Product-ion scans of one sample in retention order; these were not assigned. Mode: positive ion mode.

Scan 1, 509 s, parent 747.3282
144.083 10
146.059 22
164.071 12
170.094 12
178.088 21
188.070 100
189.078 13
240.117 10
307.142 9
320.135 8
321.159 10
331.139 7
343.184 8
349.166 9
351.133 8
352.133 8
408.192 9
409.199 10

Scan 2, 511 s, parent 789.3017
188.071 14
263.084 23
325.119 12
363.172 16
365.180 13
375.205 10
392.108 11
394.875 11
421.208 18
465.200 100
466.208 17
467.221 13
571.782 10
701.342 32
702.340 21
713.296 17
758.298 14
789.312 45

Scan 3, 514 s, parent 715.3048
165.053 10
209.107 31
239.124 16
349.156 100
350.158 16
351.163 14
379.167 10
415.167 11
415.194 10
417.174 11
418.184 11
435.190 16
444.176 11
585.252 26
586.258 12
587.264 63
588.266 34
613.269 11

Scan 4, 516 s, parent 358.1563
115.057 15
139.023 10
143.073 12
144.082 100
145.079 20
185.111 12
195.090 10
217.102 56
230.117 9
246.122 12
249.136 10
250.100 9
263.118 23
264.122 14
289.137 15
294.138 74
295.144 18
349.155 17

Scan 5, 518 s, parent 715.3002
135.002 8
152.062 7
174.041 7
209.105 26
210.115 13
239.116 15
261.161 9
279.263 7
317.083 8
317.126 16
349.156 100
350.156 21
376.173 7
379.150 7
418.220 9
587.258 38
588.270 29
613.286 14

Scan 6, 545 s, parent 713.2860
119.047 3
157.972 3
260.126 4
262.046 4
281.127 8
289.104 6
303.129 5
304.129 4
306.101 3
333.123 4
343.147 3
349.155 4
433.038 4
433.175 100
434.177 23
435.177 9
564.267 3
713.292 12

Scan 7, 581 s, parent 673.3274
124.130 7
144.081 16
170.094 14
171.089 8
221.110 10
250.149 7
261.136 13
279.124 8
281.129 100
281.165 11
281.874 7
282.124 10
283.126 11
347.167 10
454.266 8
522.752 7
529.297 7
641.322 12

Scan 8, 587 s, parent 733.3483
144.081 11
212.077 8
265.102 8
279.117 12
281.129 100
282.131 20
347.207 9
357.154 9
375.178 9
389.181 8
391.205 13
419.200 8
421.219 38
422.219 21
433.180 9
701.318 16
715.357 12
733.355 15

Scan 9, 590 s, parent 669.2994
170.101 4
279.112 22
280.110 8
281.125 17
282.130 7
286.140 5
315.151 11
317.125 5
331.146 6
345.160 100
346.163 36
347.167 5
357.155 4
359.178 5
387.171 5
389.186 43
390.190 17
391.188 7

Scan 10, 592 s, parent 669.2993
125.065 6
167.070 6
259.122 7
279.112 9
280.112 8
281.129 14
315.160 6
316.149 9
319.139 9
332.152 6
344.664 6
345.158 100
346.164 17
351.179 6
360.190 6
389.190 41
390.185 15
517.953 6

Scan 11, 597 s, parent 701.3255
144.083 12
207.104 9
221.107 15
249.138 11
279.111 14
281.127 51
282.137 22
297.128 10
319.190 9
349.155 12
351.174 14
377.183 24
389.194 12
420.196 20
421.213 100
422.220 30
699.311 10
701.331 21

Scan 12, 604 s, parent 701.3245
144.081 3
248.129 4
265.096 5
266.096 3
267.148 6
279.112 3
281.129 34
282.132 5
297.124 6
319.181 5
351.169 4
391.201 3
419.194 5
421.212 100
422.215 30
423.216 6
699.344 3
701.331 39

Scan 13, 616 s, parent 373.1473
128.063 9
131.074 9
168.080 10
175.072 9
194.100 11
216.942 9
221.108 70
222.115 15
231.084 10
234.089 9
237.979 9
246.941 10
249.094 15
265.096 16
279.113 17
281.129 100
282.131 36
283.135 14

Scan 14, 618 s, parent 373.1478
110.970 11
142.064 16
144.079 16
145.088 11
167.079 13
169.080 10
185.121 12
191.083 12
206.100 11
208.047 10
221.108 80
222.112 17
255.239 13
271.335 11
279.118 15
281.128 100
282.131 43
293.149 11

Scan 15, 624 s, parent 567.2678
144.081 19
171.095 6
180.792 7
183.085 6
219.102 6
221.111 24
261.136 6
285.142 9
314.886 6
347.169 20
373.180 6
392.174 8
397.186 7
398.195 7
519.224 7
535.240 7
565.258 6
567.273 100

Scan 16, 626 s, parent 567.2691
144.080 11
184.913 9
221.107 38
222.112 13
240.231 8
323.191 7
345.156 18
347.178 14
348.187 8
382.174 11
397.190 9
400.719 8
445.852 11
481.830 8
493.203 12
507.241 9
537.263 10
567.276 100

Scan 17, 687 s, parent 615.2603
154.087 14
222.114 45
232.098 13
244.094 18
245.098 7
401.185 14
402.188 7
403.152 9
417.180 85
418.181 18
481.172 7
513.203 25
514.198 12
545.242 11
546.226 7
583.234 12
584.254 8
615.267 100

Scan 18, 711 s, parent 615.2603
154.089 7
222.110 4
244.099 5
401.181 9
402.190 5
403.159 15
417.170 8
453.179 5
481.174 12
482.190 9
484.187 6
513.197 18
514.202 12
515.212 5
545.228 8
551.215 6
583.242 17
615.267 100

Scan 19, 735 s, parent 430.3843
134.939 6
138.941 5
158.963 14
215.818 5
226.942 4
280.229 8
301.146 5
301.211 5
311.293 100
312.296 13
312.384 5
313.301 7
340.098 5
347.178 6
379.167 7
394.812 7
428.697 7
430.387 25

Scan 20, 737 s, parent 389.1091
149.047 10
167.056 14
207.033 53
208.039 32
209.016 15
212.991 8
223.065 31
224.917 8
225.042 100
226.042 17
227.040 22
265.017 13
266.998 11
281.052 14
287.013 12
299.065 18
300.067 13
301.066 11

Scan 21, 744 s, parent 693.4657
129.987 87
160.806 79
188.817 94
200.954 100
268.940 79
269.996 79
290.856 81
314.833 83
318.279 79
366.897 81
456.832 85
486.849 98
505.092 81
513.059 85
549.907 81
632.283 79
668.896 79
691.381 83

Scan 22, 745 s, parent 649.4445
164.918 5
185.894 5
246.056 6
255.155 6
310.943 6
318.961 5
369.280 5
395.128 5
441.036 6
456.836 5
473.179 5
545.227 5
561.284 5
562.548 6
629.358 6
634.321 5
638.609 5
649.451 100

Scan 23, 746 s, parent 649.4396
158.965 78
200.033 93
207.138 72
242.926 81
298.080 69
329.249 81
371.103 61
423.778 83
437.973 70
461.891 67
463.261 78
514.471 91
583.371 83
607.247 100
613.881 83
630.722 67
642.562 81
647.528 69

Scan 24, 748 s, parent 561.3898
140.069 4
182.114 7
221.127 4
226.942 6
229.127 5
252.871 6
265.038 5
280.085 6
284.950 5
288.938 6
350.881 5
401.308 5
494.529 5
499.107 5
525.353 4
542.298 5
559.384 4
561.397 100

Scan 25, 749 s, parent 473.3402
108.060 14
138.006 10
167.941 11
184.902 9
186.117 9
194.940 7
225.091 12
240.241 9
242.833 8
267.711 8
336.916 7
348.028 13
363.182 7
363.345 9
448.524 10
453.805 8
471.361 9
473.341 100

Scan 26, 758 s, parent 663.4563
121.008 62
158.969 68
184.883 73
224.124 67
224.873 67
252.886 100
256.818 90
315.176 90
320.869 59
325.862 71
408.964 65
435.856 76
459.773 60
497.304 70
540.821 63
548.644 75
615.194 62
654.480 62

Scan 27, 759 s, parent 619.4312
128.950 3
231.117 4
264.925 3
320.103 4
383.310 4
399.218 4
416.956 5
427.141 4
464.492 5
471.255 4
497.331 4
525.226 4
531.457 3
550.370 4
572.972 4
617.304 4
617.443 4
619.438 100

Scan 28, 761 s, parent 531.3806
134.988 5
158.954 7
161.089 7
178.993 5
184.886 5
252.138 5
299.163 5
339.251 6
342.068 6
348.199 5
370.314 7
416.391 6
439.954 5
489.343 5
529.298 6
531.387 100

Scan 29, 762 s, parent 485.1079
164.931 20
172.119 19
224.049 17
239.091 18
282.907 20
300.276 14
301.042 15
356.067 17
360.071 15
459.461 15
472.123 16
480.188 14
485.111 100

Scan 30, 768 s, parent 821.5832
158.965 12
200.952 10
226.951 24
227.948 10
252.875 11
254.866 10
265.974 10
294.940 8
320.876 13
343.229 11
361.031 11
403.320 8
552.333 10
568.806 9
592.260 9
679.346 12
809.698 8
821.593 100

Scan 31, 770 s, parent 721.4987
158.970 8
197.967 9
200.949 9
215.254 9
226.950 31
242.932 9
252.878 9
371.157 9
409.262 12
411.302 9
440.200 8
552.342 9
567.227 9
590.778 9
603.951 10
631.012 13
698.238 11
721.506 100

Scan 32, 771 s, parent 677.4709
197.972 8
200.956 10
226.950 9
227.952 7
244.930 7
268.950 7
310.932 10
327.037 9
336.935 8
377.266 7
404.896 8
472.876 8
558.838 8
560.609 7
598.855 10
640.783 7
671.142 9
677.478 100

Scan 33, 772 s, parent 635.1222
119.084 10
133.084 11
156.988 11
158.963 58
226.951 65
337.027 17
362.926 10
363.235 9
413.071 11
420.278 9
520.714 10
525.173 14
599.384 19
617.104 10
629.612 9
633.363 9
633.453 100
635.123 45

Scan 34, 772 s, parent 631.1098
125.056 19
158.965 40
164.928 22
179.996 27
200.946 36
226.946 100
235.058 25
300.110 18
301.214 30
502.363 22
568.312 23
599.030 23
599.361 29
600.375 20
601.405 20
606.393 30
629.438 27
629.517 19

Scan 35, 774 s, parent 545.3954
142.939 3
202.864 2
216.968 2
226.961 3
303.263 3
314.279 3
323.130 2
340.152 5
344.675 2
402.841 2
425.879 3
449.773 3
526.823 2
531.741 3
532.995 2
535.129 3
543.125 2
545.400 100

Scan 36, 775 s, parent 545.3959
121.099 3
158.959 3
193.977 3
252.874 3
270.968 3
287.154 3
296.967 3
303.873 4
305.231 3
329.197 3
342.241 4
349.187 4
385.889 3
411.261 4
472.538 4
510.312 3
529.425 3
545.402 100

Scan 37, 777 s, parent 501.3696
158.964 9
184.855 6
184.890 18
252.863 7
280.958 7
290.814 9
360.319 8
379.712 5
405.901 8
436.220 6
461.223 5
463.967 9
478.309 10
486.273 7
488.250 7
498.386 6
501.373 100

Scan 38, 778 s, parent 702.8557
95.104 9
126.006 10
158.963 37
175.922 9
226.951 100
276.066 9
277.188 8
281.118 9
294.940 7
360.331 8
362.934 11
363.925 14
366.130 7
399.224 7
461.385 7
670.362 10
672.337 7
674.294 9

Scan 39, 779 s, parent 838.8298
105.113 8
144.946 7
158.965 31
226.952 100
227.946 8
281.009 7
294.938 9
362.927 28
363.931 8
391.894 7
399.213 7
419.320 7
430.912 12
432.831 8
456.849 7
467.227 8
469.204 8
574.182 8

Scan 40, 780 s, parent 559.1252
158.959 4
200.957 4
216.933 5
220.932 4
226.948 4
285.249 4
295.115 4
329.858 4
357.085 4
487.895 4
492.222 4
498.547 4
498.907 4
524.131 5
555.086 5
557.438 4
557.527 5
559.130 100

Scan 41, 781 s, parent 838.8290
158.964 28
226.950 100
227.957 20
242.922 11
253.866 10
256.961 11
265.959 18
294.738 10
294.938 29
298.035 9
322.869 9
358.893 10
362.928 32
430.910 30
431.359 9
498.907 19
510.461 12
741.091 10

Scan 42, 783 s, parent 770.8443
127.114 9
145.100 10
153.158 12
158.965 51
213.116 14
213.872 9
226.950 100
294.940 11
320.879 10
335.251 12
360.157 10
362.930 31
430.917 10
430.978 17
503.231 10
627.327 10
631.371 9
738.470 11

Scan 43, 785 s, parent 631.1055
156.132 8
158.965 15
226.954 64
227.138 7
283.075 9
360.234 7
415.172 7
493.460 7
562.369 8
566.881 8
628.211 8
628.410 100
628.561 7
628.911 45
629.215 7
629.417 29
629.559 9
631.110 17

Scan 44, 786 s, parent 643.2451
104.987 7
157.013 7
158.964 6
185.116 8
196.114 6
269.306 6
283.265 16
284.268 9
301.217 15
311.296 6
371.164 8
596.884 8
606.408 8
606.894 10
608.936 7
609.397 6
641.411 9
643.255 100

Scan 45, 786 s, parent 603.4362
138.060 6
158.964 6
164.990 12
184.892 6
225.951 5
226.949 11
229.146 5
265.077 5
267.086 7
369.249 7
372.158 5
377.197 6
383.189 5
521.938 5
600.489 5
601.462 20
601.540 12
603.442 100

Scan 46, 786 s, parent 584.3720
106.954 51
130.914 56
144.071 65
158.969 87
170.166 67
195.101 54
226.958 100
240.129 64
299.063 56
299.311 60
301.212 57
311.017 79
315.102 54
316.903 53
415.059 61
577.521 67
581.853 67
582.472 58

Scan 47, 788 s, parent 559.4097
155.071 5
190.025 6
217.129 5
218.926 5
226.941 4
301.211 11
303.221 5
308.292 5
343.383 5
389.302 5
401.439 5
429.797 4
485.212 5
513.360 5
521.323 6
545.333 4
557.442 14
559.417 100

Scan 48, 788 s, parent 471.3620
116.052 9
129.988 21
137.863 7
172.119 7
173.120 10
209.767 6
228.760 7
365.016 9
383.941 9
415.209 7
422.271 9
424.450 9
446.133 6
453.202 8
453.240 7
468.390 7
469.382 23
471.365 100

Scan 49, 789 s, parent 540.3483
129.990 22
147.089 9
170.818 8
172.119 8
200.954 10
214.947 8
226.953 9
238.949 9
247.911 9
265.961 18
339.195 9
339.331 9
393.180 9
473.309 8
534.152 8
538.134 9
538.413 16
540.353 100

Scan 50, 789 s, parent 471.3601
101.060 3
129.989 3
158.969 3
200.952 3
265.953 5
332.028 3
361.058 3
382.757 3
403.965 2
411.230 3
424.513 3
427.224 3
442.317 3
462.842 2
465.956 3
469.322 6
469.386 13
471.365 100

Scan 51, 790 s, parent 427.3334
158.961 9
221.229 7
226.838 5
226.949 5
234.233 6
252.872 6
278.148 5
303.004 5
308.017 6
311.299 5
380.227 5
385.187 5
393.682 5
405.386 5
411.290 6
425.347 6
425.492 5
427.339 100

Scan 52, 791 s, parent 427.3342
123.121 7
123.156 6
158.960 6
172.112 6
222.213 6
226.938 9
244.104 5
311.310 6
315.729 6
342.869 10
385.231 6
425.318 5
425.359 10
427.340 100

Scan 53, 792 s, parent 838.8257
106.960 7
158.964 27
159.967 8
200.059 7
202.094 7
221.988 8
226.953 100
227.043 6
227.948 6
294.947 17
337.359 6
362.926 31
430.906 8
430.923 15
430.985 7
479.306 6
521.912 6
772.178 7

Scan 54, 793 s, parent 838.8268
158.966 74
203.204 13
226.952 100
227.947 16
265.968 11
294.936 30
294.995 13
362.927 62
363.935 12
401.944 11
402.238 10
406.906 13
430.922 21
431.919 12
437.878 12
467.204 10
490.885 10
507.135 18

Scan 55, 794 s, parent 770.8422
102.089 9
138.922 8
158.966 55
207.901 8
208.036 6
218.921 8
226.760 6
226.952 100
227.956 9
228.959 7
321.872 7
337.289 6
353.234 7
362.924 31
376.321 6
430.919 22
434.885 7
554.351 6

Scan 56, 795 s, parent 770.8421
158.963 49
159.964 9
175.069 10
191.881 9
197.972 10
207.089 9
216.936 9
217.188 10
217.746 11
226.952 100
294.939 14
362.923 30
370.999 10
413.201 9
430.914 19
502.854 9
556.282 12
735.521 10

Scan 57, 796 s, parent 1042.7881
162.017 10
169.841 8
217.993 9
220.994 9
226.951 100
265.955 9
294.008 13
294.942 19
362.925 22
430.914 45
431.830 10
431.905 15
474.899 9
498.901 15
509.144 10
529.581 10
605.928 10
701.423 9

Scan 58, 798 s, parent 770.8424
156.988 8
158.964 43
159.969 9
226.952 100
227.958 22
272.145 7
294.929 11
299.907 7
300.159 8
362.930 30
363.928 9
364.925 7
365.035 7
414.334 7
430.917 11
577.114 9
705.521 14
728.408 8

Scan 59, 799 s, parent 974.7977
158.962 12
226.952 100
227.952 8
294.935 9
315.226 7
341.332 6
362.926 44
364.921 6
430.912 31
498.899 11
515.889 6
566.897 11
593.825 7
634.866 10
702.862 10
770.841 7
871.047 6
902.123 6

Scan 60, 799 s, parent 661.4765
116.055 9
158.964 11
184.986 10
226.961 10
286.039 9
311.277 10
352.897 10
385.182 17
445.318 9
458.356 13
461.271 9
495.278 9
551.332 15
575.371 10
629.908 9
635.304 9
658.728 9
661.482 100

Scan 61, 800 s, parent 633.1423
158.965 30
162.944 4
209.039 4
223.189 5
226.951 39
253.873 4
306.213 4
359.090 5
395.793 4
429.286 4
468.339 3
487.324 5
544.196 4
559.183 4
598.398 4
631.456 5
631.557 4
633.151 100

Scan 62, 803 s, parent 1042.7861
158.966 18
197.939 7
226.951 100
227.210 7
294.939 12
362.927 24
363.941 7
378.888 7
381.290 7
383.291 7
417.756 8
430.909 50
450.714 8
498.897 21
566.889 21
590.444 7
754.906 6
991.154 10

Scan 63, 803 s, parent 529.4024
158.963 11
159.964 7
183.098 5
217.050 6
226.953 8
242.925 4
337.032 5
376.447 8
385.377 6
401.272 4
402.924 4
425.336 4
495.831 5
496.332 5
496.811 5
513.708 4
513.893 5
529.405 100

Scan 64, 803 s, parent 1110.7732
133.100 10
158.965 23
226.954 100
227.946 10
294.929 15
357.003 11
362.923 37
401.105 9
425.193 10
430.916 41
492.857 10
496.926 12
498.905 28
533.210 10
566.899 23
634.878 16
692.773 10
966.372 11

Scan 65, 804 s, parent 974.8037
114.989 8
158.964 22
226.952 100
285.010 8
294.935 19
301.206 8
305.252 9
336.918 9
362.927 36
372.015 8
430.915 69
498.893 12
560.500 8
566.871 31
566.967 9
605.345 9
635.888 9
838.842 9

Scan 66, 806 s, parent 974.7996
158.963 21
159.967 9
191.033 9
226.952 100
265.966 10
294.939 26
295.959 11
362.930 31
430.917 46
498.899 32
559.531 11
565.705 9
566.899 9
631.516 9
702.859 9
782.428 9
797.520 10
834.456 9

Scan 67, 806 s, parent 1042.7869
111.110 8
128.947 8
158.961 12
159.967 9
226.952 100
242.928 12
362.926 33
365.187 8
394.875 8
430.912 45
432.902 8
437.165 8
498.903 18
501.119 8
504.171 8
634.877 8
685.469 10
974.755 9

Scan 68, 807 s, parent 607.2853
355.073 5
431.182 8
433.238 6
445.203 6
446.207 6
447.226 7
459.220 7
460.223 19
461.230 19
492.248 6
505.221 6
519.229 5
520.272 5
532.239 7
547.267 40
548.268 18
575.258 7
607.291 100

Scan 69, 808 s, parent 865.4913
158.960 9
159.077 11
184.986 9
226.946 15
243.087 10
251.168 9
252.872 10
259.092 17
362.943 9
519.290 22
520.306 26
523.293 9
556.859 11
608.881 9
769.511 11
797.512 100
798.521 64
799.519 15

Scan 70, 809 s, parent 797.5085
97.027 9
121.104 11
149.133 5
158.966 10
184.897 7
185.045 10
235.128 5
279.223 5
302.213 5
324.774 6
335.260 8
431.706 5
519.290 42
520.293 21
521.295 7
628.843 5
638.196 6
797.515 100

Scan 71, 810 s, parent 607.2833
167.054 11
221.080 13
239.098 15
355.074 15
415.049 10
418.995 10
431.190 22
445.206 13
447.220 19
459.210 12
460.223 24
461.228 26
462.238 10
505.223 21
547.273 52
548.271 31
605.387 10
607.291 100

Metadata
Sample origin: Psychotria acuminata
Instrument: impact
Preparation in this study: Plant extracts analysed at 10x, 20x or 100x dilution by LC-MS/MS on a Bruker impact QTOF.
Run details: material: plant extract; dose: 100x dilution
Title: Psychotria Plant Extracts
Repository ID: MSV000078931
